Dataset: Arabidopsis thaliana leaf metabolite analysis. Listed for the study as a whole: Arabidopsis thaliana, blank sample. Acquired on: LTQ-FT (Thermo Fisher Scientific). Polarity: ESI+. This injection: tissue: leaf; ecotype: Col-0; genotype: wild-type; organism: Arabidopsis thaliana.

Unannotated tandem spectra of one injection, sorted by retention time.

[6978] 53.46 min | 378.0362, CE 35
m/z|intensidade
308.022|16
309.225|24
309.981|100
311.085|12

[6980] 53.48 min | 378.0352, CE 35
m/z|intensidade
307.989|24
309.159|19
310.022|100
311.096|12

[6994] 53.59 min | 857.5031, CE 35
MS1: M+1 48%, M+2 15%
m/z|intensidade
533.248|100
534.299|22
535.358|5
565.284|56
566.263|16

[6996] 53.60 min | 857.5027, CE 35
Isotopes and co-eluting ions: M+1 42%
m/z|intensidade
533.294|100
534.304|24
565.298|65
566.337|16
837.609|5

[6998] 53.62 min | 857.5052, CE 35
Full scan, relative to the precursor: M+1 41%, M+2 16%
m/z|intensidade
533.292|100
534.314|24
565.244|67
566.287|15
837.593|4

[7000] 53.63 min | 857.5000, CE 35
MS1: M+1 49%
m/z|intensidade
533.266|100
534.260|25
565.273|75
566.354|18

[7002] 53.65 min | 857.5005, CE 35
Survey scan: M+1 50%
m/z|intensidade
533.294|100
534.282|26
565.247|76
566.275|21
827.526|5

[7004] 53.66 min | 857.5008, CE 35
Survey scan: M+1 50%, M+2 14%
m/z|intensidade
533.270|100
534.283|24
565.231|81
566.265|19
827.511|5

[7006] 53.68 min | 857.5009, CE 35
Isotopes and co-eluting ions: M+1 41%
m/z|intensidade
533.252|100
534.257|19
535.330|4
565.289|81
566.323|25
827.329|4

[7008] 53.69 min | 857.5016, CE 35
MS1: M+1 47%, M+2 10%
m/z|intensidade
533.272|98
534.291|24
565.222|100
566.383|26

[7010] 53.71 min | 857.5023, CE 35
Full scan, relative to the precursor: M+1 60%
m/z|intensidade
533.268|87
534.252|22
535.249|6
565.279|100
566.364|25
837.557|4

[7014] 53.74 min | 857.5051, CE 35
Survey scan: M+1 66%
m/z|intensidade
533.235|76
534.245|21
565.302|100
566.357|27
837.636|7

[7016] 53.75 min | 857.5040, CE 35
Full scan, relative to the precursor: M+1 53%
m/z|intensidade
533.255|81
534.215|20
535.283|9
553.461|6
565.314|100
566.315|32
567.372|7
841.147|5

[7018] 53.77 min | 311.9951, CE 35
m/z|intensidade
175.160|5
177.066|11
202.002|8
203.966|37
205.055|7
206.002|7
208.150|10
209.190|10
210.153|9
211.082|10
244.004|23
245.285|25
246.115|100
247.110|41
248.100|27
249.102|8
267.911|24
268.976|17
269.934|54
271.075|5
281.989|69
283.024|30
284.016|84
285.022|9

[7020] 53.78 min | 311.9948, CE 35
m/z|intensidade
177.078|11
202.022|7
202.994|5
204.060|34
205.057|8
206.009|9
209.184|10
210.147|10
211.141|10
242.062|5
244.048|15
245.045|16
246.050|100
247.141|52
248.058|30
249.026|10
267.959|20
268.975|19
270.043|61
271.011|5
281.994|44
282.995|38
284.006|100
285.116|15

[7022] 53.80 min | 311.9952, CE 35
m/z|intensidade
177.012|11
179.086|4
202.047|9
204.015|39
205.042|8
206.089|10
208.168|9
209.091|9
210.119|12
211.157|13
244.060|24
245.070|14
246.090|100
247.095|52
248.057|30
249.150|8
267.858|21
268.906|20
269.938|49
271.038|4
281.969|69
283.045|38
284.095|94
285.126|11

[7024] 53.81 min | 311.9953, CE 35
m/z|intensidade
177.149|7
204.024|26
205.049|5
206.030|8
209.049|7
210.199|9
211.201|8
244.048|8
245.113|11
246.031|63
247.007|40
248.036|38
249.057|8
267.984|10
268.954|19
269.931|62
271.023|7
282.042|20
283.120|43
283.991|100
285.054|12

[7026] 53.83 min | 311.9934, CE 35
m/z|intensidade
177.057|9
204.068|30
205.045|8
206.112|11
209.193|9
210.068|10
211.210|9
241.989|4
244.047|12
245.105|16
246.058|81
247.118|48
248.167|33
249.129|9
267.917|12
268.943|18
269.902|64
271.025|7
281.978|25
282.994|41
283.996|100
285.112|12

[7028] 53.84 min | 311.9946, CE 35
m/z|intensidade
177.016|14
182.123|4
202.061|8
203.218|6
204.014|37
205.100|8
206.047|8
208.108|7
209.143|11
210.065|10
211.145|10
244.132|22
245.050|13
246.087|100
247.062|46
248.038|35
249.108|10
268.011|22
269.015|19
269.940|55
270.930|4
281.984|63
283.036|38
284.024|95
285.082|11

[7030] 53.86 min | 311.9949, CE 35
m/z|intensidade
177.037|10
203.953|33
204.966|8
206.064|9
208.171|6
209.242|12
210.193|8
211.161|11
244.037|18
245.056|13
246.044|81
247.068|45
248.077|33
249.168|10
267.994|14
268.961|20
269.890|56
270.945|5
281.986|43
282.996|41
283.986|100
284.952|10

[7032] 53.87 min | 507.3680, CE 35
m/z|intensidade
195.109|100
196.230|7
229.210|4
251.156|94
252.254|14
313.327|26
335.235|6
488.295|10

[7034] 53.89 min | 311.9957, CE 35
m/z|intensidade
177.107|10
202.135|5
204.003|28
205.072|7
206.091|10
209.090|7
210.152|7
211.172|11
244.076|12
245.069|16
246.055|83
247.116|48
248.088|36
249.131|10
267.924|13
268.867|20
269.882|65
270.988|5
281.991|32
282.999|36
283.995|100
285.130|10

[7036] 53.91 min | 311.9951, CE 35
m/z|intensidade
177.118|12
179.110|5
202.099|8
204.022|34
205.039|6
206.119|11
208.218|5
209.125|8
210.210|10
211.120|8
244.109|17
245.247|15
246.084|93
247.070|39
248.132|35
249.103|7
267.926|15
268.929|18
269.947|64
271.041|7
281.965|39
283.018|34
284.038|100
285.038|13

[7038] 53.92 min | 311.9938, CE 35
m/z|intensidade
177.128|13
179.089|4
202.074|11
203.981|39
205.081|7
206.036|10
208.112|7
209.151|12
210.123|9
211.200|9
244.046|24
246.101|100
247.130|49
248.146|34
249.132|8
267.938|27
268.926|20
269.923|57
270.985|6
281.996|74
283.136|44
284.006|97
285.013|11

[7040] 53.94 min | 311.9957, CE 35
m/z|intensidade
175.121|4
177.031|12
202.018|11
204.041|36
205.134|7
206.144|6
208.165|7
209.146|10
210.084|9
211.049|10
241.999|5
244.097|27
245.101|14
246.097|100
247.056|38
248.034|29
249.113|6
267.892|26
268.963|17
269.944|45
270.961|4
282.032|74
283.038|31
284.050|80
285.138|10

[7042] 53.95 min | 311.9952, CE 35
m/z|intensidade
175.124|5
177.045|13
182.201|4
202.029|9
203.956|33
204.960|6
206.036|9
208.130|7
209.175|8
210.122|10
211.127|9
243.985|27
245.181|20
246.029|100
247.079|45
248.190|31
249.072|8
267.929|25
268.881|14
270.002|55
270.933|5
282.006|70
283.103|38
283.991|75
285.121|11

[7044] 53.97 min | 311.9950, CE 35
m/z|intensidade
177.168|12
180.168|5
202.039|10
203.222|4
204.034|34
205.107|8
206.155|8
208.144|7
209.114|9
210.102|10
211.109|11
244.102|25
245.250|19
246.070|100
247.039|41
248.112|33
249.096|7
267.933|24
269.004|18
269.962|52
271.023|5
282.024|80
283.033|30
284.093|89
285.033|9

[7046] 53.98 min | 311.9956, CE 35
m/z|intensidade
177.107|14
202.128|8
204.003|36
204.982|6
206.040|9
208.076|6
209.095|11
210.152|10
211.103|9
243.999|24
245.154|20
246.026|100
247.021|47
248.021|31
249.114|6
267.928|25
268.969|17
269.928|55
271.013|5
282.004|68
283.103|34
283.997|86
285.065|11

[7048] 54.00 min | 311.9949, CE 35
m/z|intensidade
177.100|12
202.014|7
203.243|5
203.989|33
205.020|9
206.065|6
208.154|5
209.161|9
210.091|11
211.164|13
244.023|21
245.032|11
246.062|100
247.055|47
248.032|38
249.158|7
267.937|23
269.028|19
269.936|56
281.959|66
283.118|44
283.984|82
285.101|11

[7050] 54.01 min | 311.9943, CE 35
m/z|intensidade
177.030|14
201.985|8
204.008|38
205.061|6
206.079|9
208.156|6
209.158|11
210.082|9
211.059|10
244.035|22
245.100|14
246.073|100
247.068|42
248.055|31
249.136|8
267.896|21
268.957|17
269.933|56
281.952|69
282.963|33
283.982|75
285.093|9

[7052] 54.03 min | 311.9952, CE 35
m/z|intensidade
177.017|12
179.099|5
202.070|6
203.988|35
205.086|7
206.109|9
209.092|8
210.057|8
211.046|11
218.148|4
226.927|5
242.003|5
244.044|16
245.127|14
246.088|100
247.094|46
248.017|37
249.110|9
267.952|18
268.958|21
269.901|64
270.982|7
281.959|51
283.021|41
283.998|98
285.081|11

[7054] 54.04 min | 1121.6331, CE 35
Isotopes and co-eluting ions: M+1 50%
m/z|intensidade
994.543|8
1037.698|5
1065.669|100
1093.603|10
1094.607|6
1095.691|7
1105.768|27

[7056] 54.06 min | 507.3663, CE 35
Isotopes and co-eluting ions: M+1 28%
m/z|intensidade
195.103|100
196.141|5
251.223|90
252.288|10
313.306|18
335.254|6

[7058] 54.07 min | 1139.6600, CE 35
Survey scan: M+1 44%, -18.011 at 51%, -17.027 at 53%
m/z|intensidade
1010.367|4
1079.671|8
1081.512|100
1082.601|58
1121.562|38
1122.580|23

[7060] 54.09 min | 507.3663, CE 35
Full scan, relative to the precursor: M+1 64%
m/z|intensidade
195.226|100
196.196|5
251.120|72
252.138|9
313.346|27
489.288|6

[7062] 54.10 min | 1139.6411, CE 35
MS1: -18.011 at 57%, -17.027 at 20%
m/z|intensidade
1010.637|4
1079.725|7
1081.006|16
1081.676|100
1082.655|69
1121.654|46
1122.642|28

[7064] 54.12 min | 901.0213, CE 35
m/z|intensidade
524.851|11
574.299|11
575.197|13
725.436|13
726.287|9
753.323|10
767.445|17
768.510|47
769.510|18
791.311|13
811.647|11
812.534|25
813.448|16
827.452|22
829.330|25
830.246|14
831.166|14
840.576|25
841.244|44
844.172|10
849.700|16
853.161|30
854.095|22
856.155|18
861.731|10
863.396|17
864.188|10
867.719|42
871.874|18
876.338|27
877.397|12
880.193|23
881.267|100
882.182|21
882.931|41
883.740|18

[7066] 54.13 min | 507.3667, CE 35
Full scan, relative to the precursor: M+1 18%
m/z|intensidade
195.149|100
196.188|9
251.127|100
252.264|10
313.227|21
314.286|7
465.294|5

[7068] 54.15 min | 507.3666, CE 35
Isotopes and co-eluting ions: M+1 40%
m/z|intensidade
195.145|100
196.206|6
251.156|85
252.255|8
313.198|26
490.589|5

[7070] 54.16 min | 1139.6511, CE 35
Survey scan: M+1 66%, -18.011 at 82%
m/z|intensidade
1010.450|5
1079.667|8
1081.579|100
1082.632|55
1121.601|39
1122.627|23
